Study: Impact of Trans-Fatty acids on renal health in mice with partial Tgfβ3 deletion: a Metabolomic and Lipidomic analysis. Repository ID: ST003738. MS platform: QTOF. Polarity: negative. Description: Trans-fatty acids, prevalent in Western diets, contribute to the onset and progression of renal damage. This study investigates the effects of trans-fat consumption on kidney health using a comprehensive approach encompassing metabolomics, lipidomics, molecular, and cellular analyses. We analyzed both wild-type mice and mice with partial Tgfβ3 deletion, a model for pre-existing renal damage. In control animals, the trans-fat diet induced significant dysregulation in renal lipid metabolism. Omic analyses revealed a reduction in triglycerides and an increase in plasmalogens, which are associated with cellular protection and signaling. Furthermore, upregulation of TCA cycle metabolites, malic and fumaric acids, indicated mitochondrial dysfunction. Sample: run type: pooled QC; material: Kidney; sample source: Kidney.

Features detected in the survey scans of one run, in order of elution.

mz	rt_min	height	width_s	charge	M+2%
580.803	33.49	1.4e3	7	-	-
518.831	33.49	1.4e3	6	-	-
464.833	33.49	1.4e3	5	-	-
616.759	33.49	1.3e3	5	-	-
272.960	33.49	1.3e3	9	-	-
143.943	33.49	1.3e3	17	-	-
520.833	33.49	1.3e3	9	-	-
56.964	33.49	1.2e3	13	-	-
344.864	33.49	1.1e3	25	-	-
485.858	33.49	1.1e3	27	-	-
493.853	33.49	1.0e3	17	-	-
97.006	33.49	1.0e3	11	-	-
175.963	33.51	3.3e3	8	-	-
186.934	33.51	3.2e3	59	-	-
164.928	33.51	3.0e3	13	-	-
207.919	33.51	2.9e3	16	-	-
57.951	33.51	2.8e3	9	-	-
122.931	33.51	2.6e3	16	-	-
232.892	33.51	2.4e3	12	-	-
57.962	33.51	2.2e3	38	-	-
86.977	33.51	2.0e3	10	-	-
278.906	33.51	1.8e3	7	-	-
97.946	33.51	1.8e3	46	-	-
148.955	33.51	1.7e3	6	-	-
600.778	33.51	1.5e3	5	-	-
118.896	33.51	1.5e3	46	-	-
612.756	33.51	1.5e3	6	-	-
824.946	33.51	1.3e3	318	-	-
166.923	33.51	1.3e3	16	-	-
618.762	33.51	1.2e3	8	-	-
137.873	33.51	1.1e3	8	-	-
874.943	33.51	1.0e3	213	-	-
138.906	33.53	3.6e3	10	-	-
310.859	33.53	3.2e3	9	-	-
294.885	33.53	2.9e3	8	-	-
199.899	33.53	2.6e3	13	-	-
482.811	33.53	2.5e3	8	-	-
275.903	33.53	2.3e3	11	-	-
480.811	33.53	2.3e3	8	-	-
158.939	33.53	2.3e3	36	-	-
129.937	33.53	2.2e3	46	-	-
583.749	33.53	2.2e3	5	-	-
312.857	33.53	2.1e3	8	-	-
213.916	33.53	2.1e3	11	-	-
303.862	33.53	1.9e3	20	-	-
421.838	33.53	1.9e3	8	-	-
406.861	33.53	1.8e3	14	-	-
286.954	33.53	1.7e3	4	-	-
439.814	33.53	1.7e3	4	-	-
567.774	33.53	1.6e3	5	-	-
353.857	33.53	1.6e3	4	-	-
274.864	33.53	1.6e3	27	-	-
614.756	33.53	1.6e3	6	-	-
1065.993	33.53	1.5e3	7	-	-
521.777	33.53	1.4e3	5	-	-
306.860	33.53	1.3e3	4	-	-
246.886	33.53	1.3e3	6	-	-
548.799	33.53	1.1e3	6	-	-
724.955	33.53	1.1e3	73	-	-
423.836	33.53	1.1e3	5	-	-
100.969	33.53	1.1e3	21	-	-
330.886	33.53	1.1e3	22	-	-
365.886	33.53	1.1e3	29	-	-
456.797	33.53	1.0e3	6	-	-
619.778	33.53	9.9e2	8	-	-
263.866	33.54	3.5e3	24	-	-
182.897	33.54	3.3e3	15	-	-
120.938	33.54	3.0e3	12	-	-
163.925	33.54	2.6e3	73	-	-
92.903	33.54	2.3e3	19	-	-
215.867	33.54	2.3e3	12	-	-
137.900	33.54	2.3e3	15	-	-
366.906	33.54	2.2e3	4	-	-
1019.957	33.54	2.2e3	10	-	-
453.789	33.54	2.2e3	8	-	-
420.843	33.54	2.2e3	18	-	-
88.934	33.54	2.2e3	15	-	-
297.827	33.54	2.1e3	9	-	-
455.791	33.54	1.9e3	5	-	-
305.863	33.54	1.9e3	18	-	-
201.894	33.54	1.8e3	13	-	-
248.885	33.54	1.8e3	15	-	-
505.801	33.54	1.8e3	7	-	-
938.934	33.54	1.7e3	13	-	-
478.818	33.54	1.7e3	5	-	-
171.876	33.54	1.7e3	20	-	-
258.983	33.54	1.7e3	6	-	-
150.962	33.54	1.6e3	18	-	-
850.952	33.54	1.6e3	62	-	-
153.901	33.54	1.6e3	8	-	-
622.959	33.54	1.5e3	8	-	-
190.977	33.54	1.5e3	27	-	-
87.925	33.54	1.3e3	27	-	-
134.916	33.54	1.2e3	8	-	-
194.951	33.54	1.1e3	11	-	-
203.890	33.56	2.7e3	10	-	-
822.945	33.56	2.4e3	8	-	-
890.951	33.56	2.3e3	7	-	-
722.951	33.56	2.2e3	9	-	-
772.949	33.56	2.0e3	12	-	-
672.955	33.56	2.0e3	9	-	-
740.961	33.56	1.9e3	4	-	-
178.993	33.56	1.8e3	6	-	-
378.980	33.56	1.5e3	5	-	-
704.979	33.56	1.5e3	4	-	-
690.963	33.56	1.4e3	4	-	-
162.933	33.56	1.3e3	53	-	-
368.052	33.56	1.3e3	8	-	-
112.932	33.56	1.3e3	5	-	-
900.948	33.56	1.2e3	586	-	-
972.935	33.56	1.2e3	10	-	-
222.983	33.56	1.2e3	5	-	-
61.989	33.56	1.2e3	12	-	-
774.951	33.56	1.1e3	107	-	-
904.966	33.56	1.1e3	13	-	-
278.987	33.58	3.8e3	7	-	-
93.035	33.58	3.1e3	10	-	-
328.982	33.58	2.7e3	5	-	-
394.976	33.58	2.6e3	8	-	-
940.947	33.58	2.4e3	7	-	-
244.984	33.58	2.2e3	5	-	-
840.955	33.58	2.2e3	6	-	-
128.900	33.58	2.2e3	6	-	-
107.907	33.58	2.2e3	9	-	-
790.958	33.58	2.1e3	6	-	-
270.866	33.58	2.0e3	6	-	-
269.130	33.58	2.0e3	17	-	-
872.942	33.58	1.9e3	11	-	-
922.938	33.58	1.8e3	10	-	-
804.972	33.58	1.7e3	8	-	-
296.991	33.58	1.7e3	19	-	-
854.970	33.58	1.6e3	7	-	-
754.975	33.58	1.5e3	6	-	-
990.945	33.58	1.4e3	9	-	-
572.963	33.58	1.4e3	5	-	-
139.872	33.58	1.4e3	5	-	-
122.976	33.58	1.4e3	4	-	-
200.992	33.58	1.4e3	5	-	-
1040.941	33.58	1.3e3	4	-	-
168.888	33.58	1.2e3	9	-	-
146.869	33.59	3.7e3	5	-	-
353.202	33.59	3.6e3	15	-	-
187.862	33.59	3.5e3	6	-	-
205.840	33.59	3.5e3	5	-	-
240.855	33.59	3.4e3	5	-	-
207.835	33.59	3.4e3	7	-	-
600.969	33.59	3.3e3	57	-	-
650.966	33.59	3.2e3	60	-	-
235.858	33.59	3.1e3	8	-	-
367.920	33.59	3.0e3	5	-	-
123.902	33.59	2.8e3	10	-	-
95.953	33.59	2.6e3	10	-	-
550.972	33.59	2.5e3	56	-	-
189.859	33.59	2.5e3	5	-	-
888.936	33.59	2.5e3	16	-	-
219.882	33.59	2.3e3	4	-	-
397.227	33.59	2.1e3	10	-	-
142.876	33.59	1.7e3	6	-	-
196.913	33.59	1.6e3	11	-	-
198.893	33.59	1.5e3	12	-	-
184.922	33.59	1.4e3	14	-	-
441.941	33.59	1.4e3	4	-	-
500.975	33.59	1.4e3	5	-	-
103.921	33.59	1.3e3	4	-	-
236.863	33.59	1.1e3	4	-	-
167.873	33.59	1.0e3	4	-	-
184.891	33.59	9.9e2	5	-	-
166.866	33.61	3.6e3	8	-	-
172.866	33.61	3.4e3	38	-	-
227.913	33.61	3.0e3	9	-	-
124.890	33.61	2.9e3	11	-	-
293.901	33.61	2.8e3	6	-	-
182.918	33.61	2.6e3	13	-	-
218.986	33.61	2.5e3	19	-	-
226.922	33.61	2.2e3	12	-	-
251.864	33.61	1.9e3	4	-	-
139.007	33.61	1.6e3	7	-	-
109.904	33.61	1.5e3	8	-	-
130.875	33.61	1.4e3	5	-	-
345.959	33.61	1.4e3	13	-	-
449.971	33.61	1.4e3	9	-	-
243.891	33.61	1.3e3	18	-	-
168.866	33.61	1.3e3	8	-	-
261.892	33.61	1.3e3	4	-	-
257.937	33.61	1.2e3	12	-	-
318.980	33.61	1.2e3	6	-	-
211.935	33.61	1.1e3	8	-	-
273.935	33.61	1.0e3	8	-	-
256.935	33.63	3.5e3	11	-	-
700.962	33.63	3.1e3	27	-	-
255.941	33.63	3.0e3	11	-	-
227.915	33.63	2.4e3	32	-	-
337.206	33.63	2.2e3	11	-	-
248.963	33.63	1.9e3	30	-	-
377.948	33.63	1.7e3	13	-	-
381.234	33.63	1.3e3	8	-	-
236.097	33.63	1.1e3	5	-	-
184.877	33.63	1.1e3	6	-	-
426.968	33.64	3.4e3	15	-	-
268.983	33.64	1.4e3	26	-	-
